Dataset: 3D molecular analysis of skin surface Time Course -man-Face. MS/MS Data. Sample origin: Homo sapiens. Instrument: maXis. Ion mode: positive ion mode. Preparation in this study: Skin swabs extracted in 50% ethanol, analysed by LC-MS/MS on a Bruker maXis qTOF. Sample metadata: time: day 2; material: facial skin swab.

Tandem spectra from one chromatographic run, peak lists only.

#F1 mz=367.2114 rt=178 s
307.1348, 1.000
308.0584, 0.881
367.2131, 0.796
181.0913, 0.746
305.0477, 0.746
307.1063, 0.729
301.0702, 0.712
347.0257, 0.678
119.0816, 0.661
268.1161, 0.661
365.1910, 0.644
218.1352, 0.627
347.1852, 0.627
331.1973, 0.593
344.1952, 0.559
309.1528, 0.542
349.2203, 0.542
365.2823, 0.508
277.1464, 0.458
271.0277, 0.441
365.1187, 0.424
193.0648, 0.390

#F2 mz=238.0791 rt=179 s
181.0468, 1.000
127.0355, 0.505
101.0139, 0.465
214.9897, 0.465
135.8559, 0.445
124.9490, 0.424
160.9116, 0.394
163.0797, 0.394
99.0512, 0.374
113.0019, 0.374
126.9660, 0.374
151.0423, 0.323
194.9389, 0.323
219.1064, 0.323
110.0635, 0.283
197.0593, 0.131
125.8315, 0.061

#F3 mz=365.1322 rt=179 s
305.2425, 1.000
162.0801, 0.841
173.0592, 0.768
137.0578, 0.681
153.0571, 0.666
271.1687, 0.609
273.0598, 0.594
363.1668, 0.594
343.7598, 0.565
239.1171, 0.536
215.0364, 0.507
238.0657, 0.507
306.0846, 0.507
324.1829, 0.493
198.0832, 0.464
359.2593, 0.435
345.1154, 0.420
349.2019, 0.391
236.1411, 0.232
235.7956, 0.087

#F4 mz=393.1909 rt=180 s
260.1515, 1.000
391.1300, 0.387
329.1829, 0.379
190.0705, 0.371
307.1125, 0.355
217.1633, 0.331
189.0621, 0.314
267.0905, 0.314
349.0976, 0.306
379.2324, 0.306
393.1855, 0.298
117.0660, 0.290
167.0329, 0.290
391.2639, 0.282
112.9574, 0.274
260.0564, 0.274
267.8489, 0.274
333.1670, 0.274
313.1656, 0.250
312.1063, 0.234
279.1113, 0.210
390.1545, 0.210

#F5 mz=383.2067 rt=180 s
307.1578, 1.000
313.1867, 0.848
368.2285, 0.814
249.1076, 0.797
221.0698, 0.780
262.0598, 0.763
247.0543, 0.695
381.1894, 0.695
238.0594, 0.678
344.1656, 0.678
296.1966, 0.661
325.1581, 0.644
169.1255, 0.610
250.0603, 0.610
258.0894, 0.610
131.1145, 0.577
159.1164, 0.559
208.9538, 0.559
204.0774, 0.543
210.9870, 0.509
378.3028, 0.475
264.8995, 0.390

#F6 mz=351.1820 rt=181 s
351.1819, 1.000
208.8129, 0.942
349.1906, 0.855
293.1763, 0.725
202.0807, 0.681
322.1076, 0.667
323.2266, 0.609
320.1033, 0.594
194.9943, 0.551
335.9884, 0.536
308.8694, 0.507
268.1748, 0.435
349.2766, 0.435
291.2031, 0.420
315.1516, 0.420
223.0420, 0.232
329.3346, 0.130

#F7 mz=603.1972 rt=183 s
600.2212, 1.000
386.1160, 0.901
241.0784, 0.885
297.0056, 0.836
245.1280, 0.819
337.0948, 0.803
499.6571, 0.803
307.1510, 0.688
565.3053, 0.656
139.0338, 0.639
380.1711, 0.639
503.1109, 0.606
323.1373, 0.590
601.3774, 0.590
371.1217, 0.574
115.9511, 0.557
515.9504, 0.557
520.6992, 0.557
349.0977, 0.508
295.1324, 0.475
499.1412, 0.475
562.5263, 0.426

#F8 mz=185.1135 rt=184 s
185.1171, 1.000
93.9679, 0.396
145.1016, 0.358
151.0788, 0.352
128.9651, 0.340
141.9589, 0.327
139.9858, 0.283
163.1128, 0.245
162.0090, 0.226
155.0629, 0.201
160.9316, 0.101
167.7899, 0.038

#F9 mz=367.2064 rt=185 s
367.2059, 1.000
365.1299, 0.617
347.1997, 0.606
365.1966, 0.575
196.0936, 0.553
312.1342, 0.543
213.1258, 0.521
271.0930, 0.511
365.1058, 0.479
148.0533, 0.457
133.0243, 0.447
326.1025, 0.436
138.0568, 0.426
236.1347, 0.426
348.0978, 0.415
237.0500, 0.351
248.0186, 0.351
311.0522, 0.351
237.1082, 0.340
323.1120, 0.340
181.0216, 0.319
324.9570, 0.309

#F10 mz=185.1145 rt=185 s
185.1147, 1.000
159.9739, 0.180
135.0589, 0.143
160.0762, 0.134
177.0298, 0.127
183.1540, 0.117
97.9672, 0.113
141.9573, 0.113
183.1039, 0.104
112.9891, 0.099
160.9644, 0.099
163.1179, 0.094
178.0959, 0.094
169.0788, 0.088
163.0747, 0.085
165.0836, 0.085
161.9381, 0.083
145.0581, 0.076
97.9922, 0.074
115.9596, 0.067
183.0624, 0.051
123.0738, 0.046

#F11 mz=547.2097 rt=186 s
547.2087, 1.000
519.0106, 0.818
165.0887, 0.636
545.5768, 0.545
245.0063, 0.525
307.1617, 0.525
418.1581, 0.515
526.9823, 0.465
460.1118, 0.444
504.4685, 0.434
545.1910, 0.434
372.0843, 0.424
502.1511, 0.424
265.1391, 0.414
269.1304, 0.414
267.1608, 0.404
287.1079, 0.394
329.1466, 0.394
407.1895, 0.374
259.0558, 0.364
343.1471, 0.364
508.9800, 0.354

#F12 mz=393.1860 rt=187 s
393.1854, 1.000
261.1452, 0.979
111.0846, 0.573
193.0940, 0.552
132.0984, 0.542
123.1179, 0.531
198.0296, 0.521
286.0767, 0.521
210.2011, 0.479
149.0234, 0.458
391.1750, 0.458
234.1538, 0.448
241.0162, 0.448
223.1636, 0.438
145.0559, 0.427
260.1844, 0.417
376.1607, 0.385
145.0847, 0.375
261.1709, 0.375
202.2417, 0.365
335.0583, 0.354
355.1098, 0.344

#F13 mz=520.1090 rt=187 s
498.5002, 1.000
474.6630, 0.865
332.0957, 0.784
281.0829, 0.743
181.0777, 0.622
293.1827, 0.622
520.1146, 0.594
480.4743, 0.568
500.3015, 0.540
504.4725, 0.540
506.1323, 0.540
255.0669, 0.513
341.0816, 0.513
484.0621, 0.500
325.1757, 0.486
357.0138, 0.486
405.1354, 0.473
338.7919, 0.459
450.1589, 0.459
270.1859, 0.405
354.1653, 0.392
368.0868, 0.378

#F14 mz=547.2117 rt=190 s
547.2165, 1.000
545.1910, 0.260
267.1544, 0.257
527.0441, 0.187
225.0736, 0.177
303.1212, 0.168
367.1750, 0.162
535.1073, 0.159
467.4366, 0.153
529.1984, 0.147
307.1471, 0.144
370.9142, 0.138
216.9491, 0.135
153.1259, 0.125
405.1678, 0.119
299.1425, 0.116
301.1010, 0.116
181.0510, 0.113
231.0185, 0.113
285.1317, 0.113
421.6818, 0.113
527.5057, 0.113

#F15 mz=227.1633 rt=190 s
209.1563, 1.000
227.1640, 0.641
123.0835, 0.347
173.1411, 0.329
149.0891, 0.306
127.1072, 0.282
163.0671, 0.282
121.1034, 0.271
179.0694, 0.265
119.0881, 0.259
157.0544, 0.259
222.8992, 0.259
97.9902, 0.241
197.0311, 0.241
192.9928, 0.224
105.0704, 0.218
121.0267, 0.218
109.1025, 0.212
149.0503, 0.212
191.1407, 0.212
215.0974, 0.212
225.0945, 0.212

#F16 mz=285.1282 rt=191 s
285.1286, 1.000
107.0833, 0.220
164.9813, 0.155
169.1150, 0.152
267.1651, 0.149
127.0735, 0.143
135.1167, 0.143
164.0623, 0.143
261.0392, 0.137
283.1422, 0.137
238.1574, 0.121
88.0653, 0.112
251.1124, 0.112
231.1394, 0.106
222.9408, 0.102
157.1042, 0.099
205.1533, 0.093
283.1642, 0.093
207.1021, 0.075
258.1724, 0.071
283.2561, 0.047

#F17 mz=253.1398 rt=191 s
253.1396, 1.000
181.0911, 0.207
219.2121, 0.147
163.1509, 0.135
169.1280, 0.135
161.0629, 0.129
236.1376, 0.129
185.0388, 0.126
195.1053, 0.126
165.0248, 0.124
107.0853, 0.121
178.1703, 0.115
208.1115, 0.115
197.1149, 0.112
232.0056, 0.109
201.1677, 0.101
233.0679, 0.101
203.0516, 0.086
235.1264, 0.086
107.9666, 0.080
166.9530, 0.080
181.1527, 0.078

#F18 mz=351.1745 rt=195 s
310.0835, 1.000
311.0908, 0.830
351.1750, 0.701
279.0513, 0.435
327.1744, 0.415
151.0983, 0.408
219.9938, 0.408
319.0926, 0.388
167.0714, 0.354
349.1048, 0.340
171.0618, 0.333
184.9306, 0.333
282.0783, 0.313
236.1347, 0.299
194.0754, 0.279
337.1164, 0.279
125.0623, 0.272
294.1653, 0.272
338.1294, 0.265
312.0815, 0.259
248.1848, 0.252
329.1899, 0.252

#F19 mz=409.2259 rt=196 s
407.2006, 1.000
260.1555, 0.527
207.0819, 0.418
278.1474, 0.409
242.7278, 0.391
303.1140, 0.382
283.1654, 0.373
229.0501, 0.364
226.1167, 0.354
335.4153, 0.354
349.1900, 0.336
196.0738, 0.318
307.1433, 0.309
243.0473, 0.282
238.9842, 0.273
380.7138, 0.264
405.1874, 0.245
345.1960, 0.236
194.2249, 0.146
333.3845, 0.146
395.1981, 0.127
219.2562, 0.100

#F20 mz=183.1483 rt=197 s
156.1386, 1.000
183.1461, 0.368
157.1240, 0.323
164.9530, 0.323
181.1201, 0.323
165.0885, 0.308
125.9853, 0.301
166.0155, 0.301
181.0855, 0.271
169.1070, 0.256
141.9508, 0.248
155.0453, 0.226
136.0876, 0.188
99.9319, 0.165
165.8719, 0.150

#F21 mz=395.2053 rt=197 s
395.2054, 1.000
205.1313, 0.494
123.0471, 0.475
393.1848, 0.456
168.0476, 0.400
354.0863, 0.363
385.2746, 0.288
281.1334, 0.281
367.7276, 0.281
211.0863, 0.275
244.8159, 0.275
251.0458, 0.262
181.0855, 0.250
247.2853, 0.244
339.1544, 0.231
299.1972, 0.219
393.2576, 0.219
262.1462, 0.200
342.1850, 0.188
378.2710, 0.169
357.1978, 0.156
390.0239, 0.137

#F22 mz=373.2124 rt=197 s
211.1682, 1.000
212.1719, 0.599
109.0973, 0.510
175.1596, 0.408
191.1307, 0.395
300.1378, 0.354
263.0848, 0.347
110.1049, 0.320
152.1470, 0.320
299.0664, 0.292
302.1098, 0.292
137.0901, 0.279
245.0713, 0.279
135.1124, 0.265
278.1407, 0.259
228.0481, 0.245
262.1849, 0.245
325.1000, 0.231
371.1821, 0.231
315.1191, 0.224
308.1591, 0.156
193.1584, 0.109

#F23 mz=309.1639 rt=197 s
309.1660, 1.000
307.1513, 0.292
265.1128, 0.190
133.8701, 0.153
219.1382, 0.150
124.0337, 0.146
268.1612, 0.135
121.1054, 0.128
249.1196, 0.128
289.1886, 0.120
127.0374, 0.113
293.1655, 0.099
212.0924, 0.095
152.8106, 0.091
136.8483, 0.088
197.1063, 0.051

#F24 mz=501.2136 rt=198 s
499.1871, 1.000
468.3056, 0.590
189.0726, 0.524
265.1484, 0.486
201.1702, 0.476
143.0850, 0.467
455.9028, 0.467
363.0824, 0.457
184.0706, 0.448
245.0620, 0.429
225.0136, 0.419
276.1626, 0.419
292.8997, 0.419
395.1029, 0.419
452.1963, 0.419
327.1667, 0.410
469.1544, 0.410
151.0370, 0.400
244.0753, 0.400
331.2111, 0.391
453.1829, 0.371
478.6777, 0.371

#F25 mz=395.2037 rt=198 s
395.2053, 1.000
184.8954, 0.350
341.1811, 0.310
297.1116, 0.271
374.2103, 0.266
252.0974, 0.261
340.1782, 0.261
321.1793, 0.251
374.1217, 0.236
393.2036, 0.222
267.1651, 0.207
389.1052, 0.207
316.1768, 0.202
284.1277, 0.197
307.1610, 0.197
205.1286, 0.192
211.0996, 0.192
255.0766, 0.192
309.1630, 0.192
138.0638, 0.187
174.9940, 0.187
375.1425, 0.182

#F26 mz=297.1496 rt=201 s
297.1540, 1.000
254.0572, 0.500
133.0656, 0.493
267.0870, 0.335
242.1702, 0.322
206.0783, 0.296
209.0918, 0.290
270.0617, 0.290
279.1440, 0.290
177.1648, 0.283
181.0590, 0.283
247.1135, 0.283
257.2477, 0.283
131.0483, 0.276
251.2354, 0.276
185.1525, 0.257
189.1604, 0.257
261.1293, 0.257
107.0545, 0.250
295.1484, 0.250
235.1142, 0.243
277.2224, 0.243

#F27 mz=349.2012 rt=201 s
310.1191, 1.000
181.0965, 0.800
261.0199, 0.739
251.1281, 0.662
93.0671, 0.631
310.0770, 0.631
284.1310, 0.615
331.2622, 0.585
99.0609, 0.554
267.1586, 0.554
345.0631, 0.539
312.1869, 0.492
283.1489, 0.462
315.2043, 0.415
283.1790, 0.369
285.0712, 0.308
347.1255, 0.292
309.1420, 0.185
346.7103, 0.154
275.7761, 0.092
342.7821, 0.077

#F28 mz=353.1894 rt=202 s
351.1694, 1.000
351.2149, 0.579
198.0353, 0.524
125.0601, 0.352
279.1211, 0.331
281.0597, 0.331
202.1031, 0.283
351.2947, 0.276
251.1250, 0.269
277.1395, 0.241
351.2014, 0.241
337.2003, 0.207
331.0196, 0.166
207.1336, 0.124
351.1280, 0.117
291.0772, 0.069
272.2608, 0.041

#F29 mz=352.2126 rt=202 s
352.2117, 1.000
243.0475, 0.764
260.9814, 0.727
330.2126, 0.709
189.1166, 0.691
314.8440, 0.673
349.1754, 0.654
268.0735, 0.637
208.1661, 0.618
291.1961, 0.618
327.1563, 0.582
283.1456, 0.546
350.1840, 0.546
318.1688, 0.273
290.0798, 0.182
193.9284, 0.109

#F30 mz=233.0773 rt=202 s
233.0779, 1.000
210.0482, 0.150
212.0835, 0.150
186.0852, 0.141
202.0606, 0.138
188.0806, 0.135
216.1113, 0.133
140.8158, 0.130
190.9603, 0.130
231.0607, 0.124
204.0913, 0.118
215.0535, 0.118
123.8787, 0.112
142.9827, 0.112
82.9730, 0.107
231.1064, 0.107
225.7997, 0.101
130.8797, 0.098
166.8193, 0.095
167.0816, 0.089
205.0164, 0.061
89.0166, 0.049

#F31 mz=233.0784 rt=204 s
233.0798, 1.000
214.0798, 0.254
231.0958, 0.234
177.0059, 0.220
119.0815, 0.191
192.0234, 0.191
123.0450, 0.182
218.1114, 0.153
189.0646, 0.148
157.0593, 0.120
197.1232, 0.096
225.7907, 0.048

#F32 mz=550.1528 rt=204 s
345.1037, 1.000
441.3015, 0.743
445.0808, 0.743
531.2146, 0.614
548.1898, 0.614
323.1833, 0.600
429.1198, 0.586
518.5977, 0.571
475.2877, 0.543
315.1618, 0.486
241.0595, 0.471
341.1516, 0.471
373.1252, 0.457
353.1772, 0.443
457.4259, 0.443
548.1224, 0.443
335.1725, 0.414
349.1232, 0.414
509.4019, 0.414
205.0393, 0.386
462.9806, 0.371
441.1928, 0.357

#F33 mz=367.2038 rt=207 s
367.2071, 1.000
365.2009, 0.755
201.0151, 0.368
117.0831, 0.335
219.9522, 0.316
315.0557, 0.310
146.9702, 0.290
297.2726, 0.284
253.1252, 0.271
327.1669, 0.271
349.2011, 0.264
147.9756, 0.258
310.0487, 0.258
193.8700, 0.252
267.1714, 0.252
351.1750, 0.252
183.1457, 0.239
293.1690, 0.239
243.1000, 0.232
297.1216, 0.226
283.1420, 0.219
318.9678, 0.219

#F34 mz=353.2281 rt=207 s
353.2303, 1.000
351.2065, 0.687
351.1813, 0.453
341.1072, 0.378
337.1672, 0.254
310.1399, 0.239
297.1456, 0.234
328.0386, 0.234
195.0996, 0.229
258.0794, 0.229
171.0564, 0.214
296.0591, 0.209
132.0800, 0.199
333.1918, 0.194
191.1170, 0.189
334.2208, 0.189
115.0525, 0.184
235.1018, 0.174
240.0869, 0.174
217.0163, 0.169
296.1481, 0.169
139.0382, 0.164

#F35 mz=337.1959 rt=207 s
289.1041, 1.000
157.0841, 0.930
82.0257, 0.793
291.1211, 0.758
267.1193, 0.672
323.2296, 0.655
335.4043, 0.655
220.9362, 0.638
335.1419, 0.603
120.0150, 0.586
309.1907, 0.586
319.2025, 0.586
335.1787, 0.534
223.1516, 0.517
269.1660, 0.500
187.0502, 0.483
128.9586, 0.431
267.1519, 0.379

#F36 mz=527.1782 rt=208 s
181.0531, 1.000
489.1333, 0.284
294.0150, 0.273
181.0296, 0.268
525.2648, 0.262
524.2972, 0.257
265.1423, 0.251
249.0835, 0.246
100.0121, 0.240
182.0540, 0.240
283.1892, 0.240
153.0544, 0.229
471.1705, 0.219
185.0824, 0.213
507.2258, 0.213
133.8634, 0.202
482.1333, 0.202
166.0876, 0.197
189.0510, 0.197
344.1137, 0.197
383.1451, 0.197
200.0542, 0.191

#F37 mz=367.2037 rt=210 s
367.2071, 1.000
365.1957, 0.317
309.1706, 0.233
365.1422, 0.182
349.1911, 0.146
271.8574, 0.098
340.7699, 0.098
331.1866, 0.096
268.2108, 0.091
146.1489, 0.087
315.1906, 0.087
342.1675, 0.087
90.9045, 0.084
249.1122, 0.081
123.0408, 0.077
351.1758, 0.077
209.0518, 0.076
317.6583, 0.076
185.1528, 0.074
221.0817, 0.074
312.1064, 0.074
251.1287, 0.072

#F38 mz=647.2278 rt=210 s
265.1426, 1.000
435.1859, 0.944
228.0697, 0.870
578.2786, 0.777
526.0994, 0.741
343.0995, 0.722
419.1644, 0.722
388.1797, 0.704
505.0011, 0.704
347.1890, 0.685
340.0942, 0.666
506.1780, 0.666
556.0826, 0.666
181.0432, 0.648
543.2601, 0.630
557.9521, 0.630
572.0972, 0.630
297.1703, 0.611
559.8012, 0.611
436.2328, 0.574
263.9514, 0.555
611.3458, 0.537

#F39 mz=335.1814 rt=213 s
335.1808, 1.000
333.1638, 0.480
247.1451, 0.395
137.1021, 0.368
289.0606, 0.355
168.8513, 0.296
289.0911, 0.296
296.0733, 0.296
333.2761, 0.290
221.1187, 0.217
159.8756, 0.204
235.0778, 0.197
330.3865, 0.191
216.8232, 0.178
289.1317, 0.178
271.1391, 0.171
152.1155, 0.138
333.3669, 0.105
277.1100, 0.086
324.1290, 0.086

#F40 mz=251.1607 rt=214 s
251.1642, 1.000
97.9902, 0.280
249.1431, 0.267
249.1924, 0.242
249.1090, 0.205
209.0689, 0.168
191.1091, 0.161
176.1544, 0.155
210.9581, 0.075

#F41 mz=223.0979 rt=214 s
221.1052, 1.000
209.0804, 0.924
90.8760, 0.830
159.0160, 0.717
150.0946, 0.641
208.0973, 0.604
199.2360, 0.396

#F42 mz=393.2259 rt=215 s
335.0295, 1.000
284.0675, 0.804
287.1957, 0.804
380.0933, 0.804
149.0236, 0.721
206.1239, 0.721
303.1560, 0.721
326.0847, 0.688
243.7960, 0.656
231.1275, 0.639
311.1717, 0.639
391.2520, 0.639
355.1852, 0.623
381.7014, 0.607
233.1319, 0.590
299.1737, 0.590
331.2009, 0.590
377.2737, 0.590
129.0759, 0.574
352.0227, 0.541
221.2740, 0.508
279.0381, 0.508

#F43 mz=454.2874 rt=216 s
416.7631, 1.000
417.2078, 0.944
452.2757, 0.930
451.2703, 0.847
265.0838, 0.708
271.1748, 0.708
315.1336, 0.708
443.1808, 0.680
149.0623, 0.666
363.1130, 0.653
441.1259, 0.653
451.2261, 0.653
85.0196, 0.639
384.3458, 0.639
452.2495, 0.625
454.2872, 0.625
231.0940, 0.611
313.1194, 0.597
337.1564, 0.569
397.2504, 0.541
124.9866, 0.528
169.0969, 0.514

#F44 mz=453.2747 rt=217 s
451.2629, 1.000
325.0968, 0.475
152.1153, 0.458
258.1723, 0.458
304.9882, 0.458
305.1690, 0.408
273.1021, 0.367
451.2271, 0.367
149.0961, 0.350
401.0916, 0.350
119.0880, 0.342
387.1563, 0.342
313.2180, 0.333
345.1998, 0.325
404.4628, 0.325
317.0196, 0.317
239.0951, 0.308
395.2616, 0.300
401.1275, 0.292
269.0944, 0.250
319.1884, 0.225
440.4616, 0.225

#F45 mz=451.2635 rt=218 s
451.2591, 1.000
432.1389, 0.407
417.9748, 0.378
176.1358, 0.341
235.0989, 0.341
449.2501, 0.333
449.2896, 0.333
433.5053, 0.326
138.0614, 0.319
235.1264, 0.319
444.1828, 0.319
172.9725, 0.304
393.1973, 0.304
333.1776, 0.296
449.2095, 0.289
433.2609, 0.281
431.7542, 0.267
435.2516, 0.267
449.1748, 0.267
209.0860, 0.259
337.1199, 0.252
250.1508, 0.237

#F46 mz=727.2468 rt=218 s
725.2382, 1.000
727.2570, 0.826
724.2339, 0.406
317.8458, 0.391
360.1156, 0.384
673.2165, 0.384
417.2264, 0.370
403.0831, 0.341
648.3735, 0.333
233.1134, 0.326
307.0668, 0.319
332.1285, 0.312
427.1266, 0.297
690.6323, 0.297
651.0521, 0.290
712.3496, 0.283
540.0817, 0.275
348.1905, 0.268
450.0408, 0.268
554.3372, 0.261
725.3252, 0.261
390.1855, 0.246

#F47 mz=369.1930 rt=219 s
367.2030, 1.000
225.1094, 0.278
218.0673, 0.244
319.2062, 0.244
213.0444, 0.239
251.1348, 0.239
294.0832, 0.239
173.0510, 0.233
225.1422, 0.233
339.2207, 0.227
238.2311, 0.216
327.1599, 0.210
340.0643, 0.210
285.1786, 0.205
208.1345, 0.193
205.0678, 0.182
119.0902, 0.176
207.0591, 0.142
307.1400, 0.125
293.1692, 0.108
367.1443, 0.102
125.0868, 0.091

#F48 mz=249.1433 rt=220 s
249.1462, 1.000
214.0711, 0.374
185.0415, 0.348
135.0555, 0.323
173.1322, 0.316
201.0576, 0.316
202.0550, 0.304
234.1934, 0.304
165.0171, 0.266
231.0517, 0.240
133.9716, 0.222
136.0529, 0.203
105.0744, 0.190

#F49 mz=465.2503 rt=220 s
465.2462, 1.000
409.0106, 0.307
463.2351, 0.307
223.1012, 0.267
410.2674, 0.262
291.1586, 0.257
307.9114, 0.233
407.2294, 0.223
351.2200, 0.218
352.1307, 0.218
241.1120, 0.213
249.1607, 0.203
265.1389, 0.203
449.2559, 0.203
224.0446, 0.198
151.0714, 0.193
283.1555, 0.193
269.7968, 0.188
435.9578, 0.188
463.1648, 0.188
429.2229, 0.183
199.1403, 0.178

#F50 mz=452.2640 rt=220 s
433.2443, 1.000
449.2079, 0.729
449.2623, 0.612
353.1847, 0.565
267.1097, 0.541
353.2296, 0.529
372.2415, 0.529
391.0824, 0.529
145.9034, 0.518
210.0656, 0.518
410.1787, 0.518
251.1249, 0.506
314.2121, 0.506
355.0724, 0.506
379.1386, 0.506
413.2802, 0.494
153.9569, 0.471
179.0613, 0.471
303.0800, 0.471
236.8814, 0.459
337.1637, 0.459
293.1351, 0.424

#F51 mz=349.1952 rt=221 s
349.1947, 1.000
98.1340, 0.674
218.8968, 0.593
193.1364, 0.523
298.0693, 0.512
313.1686, 0.512
347.3218, 0.512
123.0362, 0.488
316.1270, 0.488
156.0333, 0.477
347.1401, 0.477
105.1233, 0.465
272.0997, 0.442
329.1679, 0.442
157.0817, 0.395
347.1809, 0.302

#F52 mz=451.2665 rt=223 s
451.2612, 1.000
449.2473, 0.627
388.1476, 0.328
435.2639, 0.311
369.2255, 0.266
207.1163, 0.249
341.1036, 0.249
149.0988, 0.243
285.1516, 0.243
337.1636, 0.243
163.0796, 0.237
188.9195, 0.237
125.1112, 0.232
185.0847, 0.226
373.0713, 0.220
293.1759, 0.215
313.2109, 0.209
436.0574, 0.209
267.1259, 0.203
289.1854, 0.203
430.0065, 0.203
310.1820, 0.198

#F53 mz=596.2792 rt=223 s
307.1684, 1.000
131.0459, 0.713
375.1906, 0.574
167.0795, 0.541
349.1752, 0.533
550.6879, 0.492
419.2247, 0.484
303.1418, 0.451
199.0740, 0.434
106.0416, 0.426
373.1659, 0.418
416.1780, 0.418
383.2305, 0.410
445.2402, 0.410
331.1714, 0.402
525.1675, 0.402
362.1881, 0.385
501.0897, 0.385
553.6858, 0.385
308.0964, 0.377
361.1548, 0.377
290.9242, 0.369

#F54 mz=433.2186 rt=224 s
307.1651, 1.000
308.1673, 0.603
349.1819, 0.470
185.0959, 0.349
133.0658, 0.337
225.1486, 0.295
131.0498, 0.289
279.1348, 0.289
431.1988, 0.289
103.0524, 0.283
150.0630, 0.283
283.1795, 0.283
352.1761, 0.277
181.0512, 0.259
315.1907, 0.253
237.1116, 0.247
309.1600, 0.247
107.0505, 0.229
322.0578, 0.229
362.0185, 0.223
416.2074, 0.223
335.1391, 0.217

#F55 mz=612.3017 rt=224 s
612.3095, 1.000
273.1059, 0.625
450.2570, 0.602
361.1594, 0.591
283.1667, 0.568
595.6175, 0.568
331.1504, 0.557
347.2595, 0.534
531.5780, 0.523
383.2937, 0.500
506.7111, 0.500
133.0476, 0.489
107.0471, 0.477
190.1365, 0.477
223.0630, 0.477
387.3058, 0.466
392.7063, 0.466
449.7208, 0.466
301.1739, 0.455
609.1826, 0.455
122.0978, 0.443
436.2453, 0.443

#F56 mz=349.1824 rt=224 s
205.0938, 1.000
121.1014, 0.980
285.0817, 0.940
311.1860, 0.940
173.0854, 0.919
273.1355, 0.900
183.1030, 0.880
327.1748, 0.880
235.0932, 0.860
289.1318, 0.840
329.1362, 0.820
188.1301, 0.800
185.0824, 0.760
156.9523, 0.740
316.1808, 0.740
309.0445, 0.720
346.6737, 0.700
347.1779, 0.700
334.2034, 0.660
207.0738, 0.640
251.1127, 0.640
303.1390, 0.600

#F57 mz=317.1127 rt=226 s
317.1141, 1.000
251.0925, 0.604
266.2067, 0.559
185.0337, 0.496
155.1101, 0.423
177.0432, 0.423
107.0484, 0.414
176.0331, 0.369
281.1368, 0.369
306.1368, 0.369
233.1894, 0.351
267.0289, 0.342
259.1362, 0.333
274.9013, 0.324
107.0196, 0.288
291.0810, 0.288
249.1485, 0.270
262.1147, 0.270
249.0714, 0.243
177.0035, 0.234
270.0948, 0.234
295.0572, 0.234

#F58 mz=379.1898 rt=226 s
377.1917, 1.000
185.1366, 0.560
327.1964, 0.486
223.0897, 0.468
253.0782, 0.468
331.1758, 0.422
229.9340, 0.413
254.0734, 0.413
255.0896, 0.413
336.1965, 0.404
251.1159, 0.395
256.1397, 0.385
270.8247, 0.385
362.1873, 0.385
361.2385, 0.358
341.0492, 0.349
149.0140, 0.339
264.9255, 0.339
377.1503, 0.339
163.0368, 0.330
183.1730, 0.330
239.1632, 0.330

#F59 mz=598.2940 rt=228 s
598.2982, 1.000
184.0718, 0.284
161.0756, 0.279
593.3411, 0.275
361.1934, 0.270
145.0657, 0.257
558.5207, 0.243
335.1425, 0.230
415.1804, 0.230
133.0506, 0.225
500.2086, 0.225
310.2209, 0.221
337.0508, 0.221
501.2195, 0.216
147.0862, 0.212
161.0554, 0.212
307.1700, 0.212
595.2679, 0.212
181.0457, 0.207
333.2178, 0.203
367.2056, 0.203
125.0067, 0.198

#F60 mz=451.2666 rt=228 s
451.2636, 1.000
341.2438, 0.308
391.1653, 0.267
275.1223, 0.261
175.0362, 0.251
194.0422, 0.231
291.1079, 0.231
435.2562, 0.226
433.2198, 0.220
335.1862, 0.205
383.1881, 0.205
176.1412, 0.200
199.1124, 0.200
432.2344, 0.200
355.1739, 0.195
413.2239, 0.190
449.2281, 0.190
367.1675, 0.179
106.0724, 0.174
412.7062, 0.174
386.1274, 0.169
123.0429, 0.159

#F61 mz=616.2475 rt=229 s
530.5364, 1.000
616.2432, 1.000
603.2184, 0.948
573.1732, 0.879
491.1824, 0.862
454.0315, 0.811
209.0113, 0.741
570.6649, 0.741
233.0772, 0.724
483.1173, 0.707
166.9583, 0.689
599.2119, 0.689
335.0951, 0.672
614.3558, 0.655
614.1733, 0.638
437.1933, 0.621
590.7067, 0.604
227.1267, 0.586
597.7415, 0.586
191.0705, 0.569
337.1786, 0.569
445.1778, 0.569

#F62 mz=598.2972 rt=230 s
598.2968, 1.000
295.0979, 0.880
514.6624, 0.598
184.0764, 0.587
596.4282, 0.543
190.1280, 0.489
595.3459, 0.489
475.8783, 0.467
295.1423, 0.457
441.1597, 0.457
181.0430, 0.446
385.1151, 0.424
197.0589, 0.413
235.0960, 0.413
323.1871, 0.402
363.2157, 0.402
425.0974, 0.402
469.0776, 0.402
296.1176, 0.391
322.1003, 0.391
352.1235, 0.391
322.1289, 0.380

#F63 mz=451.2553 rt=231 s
451.2577, 1.000
449.2535, 0.477
413.2276, 0.381
295.1524, 0.326
419.9750, 0.293
358.9042, 0.284
227.7899, 0.257
405.6766, 0.257
435.2841, 0.239
200.9955, 0.234
392.0985, 0.229
137.0623, 0.220
412.1532, 0.220
194.0587, 0.216
180.0721, 0.211
309.0999, 0.211
320.3451, 0.211
381.2521, 0.211
340.2552, 0.206
291.0975, 0.202
431.2299, 0.202
148.0484, 0.193
